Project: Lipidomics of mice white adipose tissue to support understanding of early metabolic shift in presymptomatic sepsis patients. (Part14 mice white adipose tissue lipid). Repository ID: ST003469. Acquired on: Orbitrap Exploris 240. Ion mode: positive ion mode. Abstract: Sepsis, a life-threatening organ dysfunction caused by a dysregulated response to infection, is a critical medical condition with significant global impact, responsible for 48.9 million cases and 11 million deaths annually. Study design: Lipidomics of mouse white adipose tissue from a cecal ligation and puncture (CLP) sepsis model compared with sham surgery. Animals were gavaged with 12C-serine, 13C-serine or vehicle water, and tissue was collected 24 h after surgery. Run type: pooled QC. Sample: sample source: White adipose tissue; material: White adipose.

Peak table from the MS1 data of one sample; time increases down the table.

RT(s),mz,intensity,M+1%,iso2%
412,717.562,7.5e5,-,-
412,694.598,7.0e5,50,-
413,740.522,2.3e6,48,-
413,828.551,1.5e6,52,19
413,918.146,1.1e6,92,-
413,933.126,1.9e6,83,74
413,917.199,1.5e6,37,-
414,943.228,3.0e6,50,22
415,940.228,7.1e6,86,-
415,968.259,6.5e6,90,79
415,954.244,3.2e6,87,76
415,917.150,1.3e6,-,-
415,910.218,6.0e6,84,-
415,894.301,6.8e5,60,-
416,812.323,3.0e6,69,55
416,1078.284,6.3e5,-,-
417,770.570,8.4e5,47,15
417,1220.200,8.9e5,119,-
418,706.539,7.8e6,45,11
418,1164.137,2.7e6,105,-
418,864.270,6.2e5,80,84
420,760.201,6.1e6,75,58
420,788.232,1.2e6,76,59
422,938.251,8.6e5,-,-
422,939.253,8.6e5,-,-
422,986.216,6.2e6,94,87
422,1000.268,3.1e6,89,87
422,1042.278,1.9e6,100,93
422,1014.247,1.1e6,95,90
422,876.182,7.9e5,-,-
422,877.181,7.3e5,51,27
423,833.589,3.9e6,30,-
423,1074.287,1.7e6,102,98
423,722.512,1.3e6,-,-
423,966.280,9.6e5,84,-
423,875.181,8.7e5,-,-
424,738.647,6.2e6,45,12
425,832.585,7.4e6,-,-
425,648.520,6.2e5,-,-
426,744.553,3.0e6,48,-
426,686.219,6.7e6,64,48
426,620.489,1.3e6,40,10
426,592.494,1.0e6,40,-
426,580.192,9.2e5,47,33
427,676.552,6.1e5,39,-
428,702.542,9.5e5,25,-
428,804.265,8.0e5,-,-
428,836.544,4.1e6,54,-
428,1060.232,1.0e6,103,104
428,820.279,7.1e5,-,-
428,820.169,7.0e5,-,-
429,729.589,9.9e5,-,-
429,897.166,7.4e5,-,-
430,747.188,2.1e6,55,-
430,896.166,6.9e5,-,-
431,758.277,1.5e6,-,-
431,760.271,9.6e5,-,-
431,805.266,6.3e5,-,-
432,225.043,9.3e5,-,-
432,723.515,8.3e5,-,-
432,431.087,1.6e6,-,-
432,770.278,1.2e6,-,-
432,285.010,1.1e6,-,-
432,749.216,9.5e5,-,-
433,746.190,5.1e6,-,-
433,359.029,4.4e6,25,16
433,355.070,4.1e6,34,21
433,299.062,3.4e6,14,-
433,771.275,2.4e6,-,-
433,203.086,2.4e6,-,-
433,672.496,1.6e6,44,-
433,684.204,1.2e6,-,-
433,751.212,8.2e5,-,-
433,752.561,7.3e5,-,-
434,836.199,5.1e6,76,60
434,429.089,4.8e6,-,-
434,445.120,2.4e6,-,-
434,729.236,1.4e6,-,-
434,446.121,1.2e6,-,-
434,652.147,1.2e6,-,-
434,341.018,7.5e5,-,-
434,765.192,4.1e6,78,51
434,519.138,1.3e6,51,-
434,759.279,1.2e6,-,-
434,308.026,8.4e5,-,-
434,227.450,8.3e5,-,-
435,786.311,8.5e6,67,50
435,745.191,4.7e6,-,-
435,754.534,2.7e6,51,-
435,430.089,2.5e6,-,-
435,785.284,1.7e6,-,-
435,651.146,1.6e6,-,-
435,268.979,1.2e6,-,-
435,734.515,1.1e6,63,-
435,819.279,1.1e6,-,-
435,653.144,1.1e6,-,-
435,203.081,1.1e6,-,-
435,915.197,9.4e5,-,-
435,750.215,7.9e5,-,-
435,360.363,7.6e5,-,-
435,373.099,7.6e5,-,-
435,971.261,7.2e5,-,-
435,672.176,6.3e5,-,-
436,816.264,2.0e6,78,-
436,969.260,1.6e6,-,-
436,528.500,6.9e5,-,-
436,582.473,6.2e5,-,-
436,540.161,1.2e6,-,-
436,864.231,1.1e6,83,-
438,968.262,1.6e6,-,-
438,970.260,1.2e6,-,-
438,910.219,2.3e6,-,-
438,911.219,2.2e6,-,-
438,941.233,9.2e5,84,48
439,894.300,7.5e5,-,-
440,906.315,3.1e6,83,69
440,815.212,8.4e5,76,71
440,881.283,8.0e5,55,-
441,904.591,7.5e6,52,16
441,1074.289,1.4e6,101,94
441,627.536,1.0e6,54,-
441,770.568,9.7e5,54,-
441,893.303,9.3e5,-,-
441,856.247,6.3e5,32,-
442,1001.269,3.0e6,88,56
442,1000.268,2.9e6,-,-
442,887.564,1.7e6,48,-
442,909.545,8.9e5,53,-
443,630.510,1.8e6,41,11
443,635.465,9.4e5,45,20
444,804.551,8.1e6,50,-
444,862.288,4.9e6,86,70
444,820.525,1.9e6,54,22
444,651.438,8.5e5,38,-
444,866.524,7.2e5,60,-
445,672.497,2.0e6,40,16
446,987.217,1.2e6,-,-
447,989.217,6.8e5,57,-
447,780.552,1.8e6,-,-
447,650.536,8.2e5,-,-
449,722.512,1.6e6,43,27
449,748.528,1.2e6,59,22
449,984.237,7.7e5,85,-
449,582.473,7.8e5,41,27
450,554.478,9.5e5,36,-
450,1064.218,8.6e5,-,-
453,740.559,7.0e5,-,-
453,761.130,1.4e6,75,-
453,815.214,1.0e6,-,-
454,788.233,4.4e6,59,63
454,879.242,4.0e6,-,-
454,689.217,2.4e6,55,16
454,886.258,1.3e6,28,-
454,742.575,6.4e5,-,-
454,870.241,6.1e5,-,-
455,866.237,2.7e6,75,55
455,834.220,1.6e6,-,-
455,835.219,1.5e6,-,-
455,203.081,9.2e5,-,-
455,854.338,6.9e5,-,-
455,843.156,6.2e5,59,-
455,874.160,8.5e6,-,-
455,875.158,8.1e6,55,32
455,355.070,1.3e6,33,30
455,972.167,1.0e6,75,-
455,820.585,8.2e5,-,-
455,854.143,7.0e5,-,-
456,705.591,4.6e6,52,14
456,912.200,2.6e6,88,73
456,893.257,2.4e6,-,-
456,803.161,1.5e6,-,-
456,727.143,8.1e5,61,-
456,790.537,5.9e6,48,16
456,878.241,4.1e6,-,-
456,885.259,3.1e6,-,-
456,865.231,2.7e6,-,-
456,892.255,1.8e6,-,-
456,518.493,1.5e6,46,-
456,802.161,1.4e6,-,-
456,704.558,1.1e6,-,-
456,766.563,7.8e5,-,-
456,729.122,7.1e5,-,-
457,864.230,3.0e6,-,-
457,536.504,2.2e6,35,-
457,1061.236,1.7e6,90,60
457,1060.235,1.3e6,-,-
457,830.567,8.2e5,59,-
457,857.127,7.1e5,-,-
457,842.154,7.0e5,-,-
457,974.165,6.6e5,-,-
457,859.128,6.5e5,-,-
458,841.154,7.9e5,-,-
458,804.162,6.8e5,-,-
459,990.214,6.4e5,-,-
460,698.512,7.3e5,-,-
460,630.509,7.0e5,-,-
460,801.160,1.9e6,-,-
460,224.128,9.8e5,-,-
460,563.075,7.2e5,-,-
461,761.579,8.5e6,23,-
461,812.545,4.0e6,53,19
461,802.247,2.7e6,82,-
461,862.287,2.7e6,80,-
461,986.218,2.0e6,96,80
461,833.295,1.7e6,-,-
461,766.576,1.3e6,43,19
461,720.553,9.9e5,49,35
461,708.614,7.3e5,-,-
462,790.575,7.9e6,51,17
462,781.554,4.1e6,-,-
462,758.222,2.4e6,69,-
462,790.248,1.9e6,77,61
462,687.183,1.7e6,53,28
462,834.295,1.6e6,43,-
462,652.550,1.5e6,47,-
462,712.205,1.4e6,60,48
462,579.105,1.2e6,50,37
462,810.260,6.3e5,-,-
462,686.182,2.1e6,-,-
462,711.204,1.9e6,-,-
462,823.276,7.5e5,38,-
463,672.154,4.7e6,52,16
463,832.295,2.3e6,-,-
463,725.165,1.8e6,62,55
463,796.524,1.6e6,48,20
463,660.496,8.3e5,-,-
463,398.762,7.9e5,-,-
463,742.110,6.9e5,-,-
463,831.659,6.2e5,66,-
463,651.146,6.2e5,-,-
464,780.551,6.8e6,-,-
464,808.261,4.9e6,38,-
464,834.600,1.4e6,72,-
464,785.185,1.2e6,41,-
464,842.522,1.1e6,56,-
464,800.161,3.0e6,-,-
464,822.278,1.8e6,-,-
464,838.560,7.3e5,44,-
465,667.177,2.1e6,59,-
465,985.236,8.6e5,-,-
465,984.236,8.2e5,-,-
466,736.585,1.8e6,50,11
466,650.535,1.4e6,39,-
468,690.507,1.8e6,37,-
469,1000.268,1.6e6,-,-
469,1002.267,1.3e6,66,38
470,878.285,1.1e6,86,-
471,906.313,1.8e6,66,-
471,1001.269,1.3e6,-,-
471,688.217,2.5e6,45,-
471,710.512,1.6e6,50,15
471,1074.287,1.3e6,83,92
472,742.283,2.5e6,64,-
473,445.120,2.8e6,-,-
473,721.163,1.9e6,61,52
473,372.101,1.3e6,-,-
473,727.245,8.0e5,-,-
473,717.591,7.7e5,-,-
473,580.494,1.1e6,45,-
473,714.251,1.1e6,50,34
474,593.158,3.5e6,57,40
475,429.373,4.5e6,-,-
475,858.185,1.5e6,83,48
475,866.239,6.6e5,-,-
475,908.293,6.1e6,85,73
475,430.380,5.6e6,32,7
475,912.197,4.3e6,79,76
475,894.277,3.5e6,84,77
475,968.258,2.3e6,94,79
475,873.159,1.7e6,-,-
475,874.161,1.6e6,88,56
476,857.184,1.6e6,-,-
476,817.192,1.5e6,73,-
476,708.613,1.2e6,52,-
476,954.242,8.9e5,88,63
476,657.505,7.1e5,63,-
477,690.543,3.7e6,44,18
477,940.228,2.6e6,94,73
477,680.583,1.2e6,32,-
477,789.546,1.1e6,-,-
477,820.586,8.8e5,68,22
477,879.241,6.7e5,-,-
477,878.239,6.2e5,-,-
477,806.568,2.4e6,50,-
477,834.600,1.8e6,61,-
477,652.551,1.6e6,53,-
477,452.363,1.2e6,-,-
480,720.554,3.5e6,-,-
480,788.543,2.6e6,-,-
481,810.600,1.3e6,-,-
482,1164.135,3.4e6,-,-
482,1223.200,3.0e6,76,-
482,970.317,4.4e6,-,-
482,721.557,1.8e6,-,-
483,300.062,2.7e6,-,-
483,716.522,2.3e6,-,-
484,445.120,6.2e6,-,-
484,227.022,2.4e6,-,-
484,266.999,2.3e6,-,-
484,308.026,3.8e6,-,-
484,925.081,3.8e6,-,-
484,894.229,3.1e6,-,-
484,1221.201,3.0e6,-,-
484,986.330,2.9e6,-,-
484,950.199,2.7e6,-,-
484,975.281,2.5e6,85,78
484,281.051,2.1e6,-,-
484,911.247,2.1e6,-,-
484,283.030,1.5e6,-,-
485,225.043,5.4e6,-,-
485,950.284,5.0e6,-,-
485,938.287,4.9e6,89,63
485,932.217,4.5e6,-,-
485,231.321,3.8e6,-,-
485,878.283,3.7e6,-,-
485,792.591,2.8e6,-,-
485,231.820,2.4e6,-,-
485,344.977,1.7e6,-,-
485,248.059,1.6e6,-,-
486,951.282,7.0e6,-,-
486,231.071,4.9e6,-,-
486,231.571,3.8e6,-,-
486,361.026,3.7e6,-,-
486,415.037,2.6e6,-,-
486,231.064,2.4e6,-,-
486,934.218,1.9e6,-,-
486,231.442,1.6e6,-,-
486,285.010,8.2e6,-,-
486,925.427,7.4e6,90,-
486,893.231,6.8e6,-,-
486,971.312,3.4e6,-,-
486,446.121,2.7e6,-,-
486,519.139,2.7e6,-,-
486,227.451,2.7e6,-,-
486,223.064,2.6e6,-,-
486,231.814,1.5e6,-,-
487,833.224,7.0e6,72,81
487,653.125,7.0e6,56,57
487,912.216,3.6e6,-,-
487,702.211,3.3e6,-,-
487,341.018,2.8e6,-,-
488,965.297,7.7e6,-,-
488,360.029,5.8e6,-,-
488,909.247,3.4e6,-,-
488,744.260,2.5e6,-,-
488,879.284,2.0e6,-,-
489,925.460,2.8e6,-,-
490,907.313,1.5e6,-,-
490,924.427,5.0e6,-,-
490,976.282,2.1e6,-,-
492,822.191,1.6e6,40,-
492,782.567,9.9e5,-,-
492,763.198,8.8e5,-,-
493,875.159,7.6e6,-,-
493,860.184,5.5e6,-,-
493,747.260,6.9e5,-,-
493,745.261,1.8e6,-,-
493,886.259,1.2e6,-,-
494,692.559,6.8e6,33,11
494,745.151,6.1e6,59,52
494,879.243,2.4e6,-,-
494,866.246,1.7e6,84,-
495,752.607,4.6e6,-,-
495,810.599,3.8e6,47,-
495,861.184,3.3e6,-,-
495,878.242,2.1e6,-,-
495,727.143,1.2e6,-,-
495,797.588,9.8e5,-,-
495,876.159,4.3e6,63,35
495,786.592,4.1e6,20,-
495,670.242,6.1e5,-,-
496,885.259,2.3e6,-,-
496,868.245,1.0e6,49,-
497,775.595,1.1e6,-,-
497,1001.273,9.0e5,86,-
497,770.569,7.1e5,-,-
497,1164.137,6.8e6,108,-
497,1223.199,3.2e6,-,-
497,704.210,1.7e6,55,-
497,1195.166,7.5e5,-,-
497,686.511,6.4e5,-,-
498,1220.199,3.9e6,113,-
498,818.606,1.3e6,-,-
499,808.585,7.0e6,53,-
499,987.218,1.8e6,-,-
499,1192.168,1.1e6,-,-
499,1104.170,5.3e6,102,-
499,1224.197,2.1e6,52,34
499,941.285,9.8e5,63,-
499,722.273,8.7e5,-,-
500,1160.232,1.4e6,-,-
500,1207.182,6.6e5,111,84
500,669.155,6.6e5,-,-
501,724.527,1.2e6,45,-
501,989.215,1.0e6,68,-
501,1193.167,9.8e5,102,-
501,804.265,5.6e6,-,-
501,797.162,1.4e6,66,62
501,808.262,8.2e5,37,-
501,723.274,7.0e5,62,41
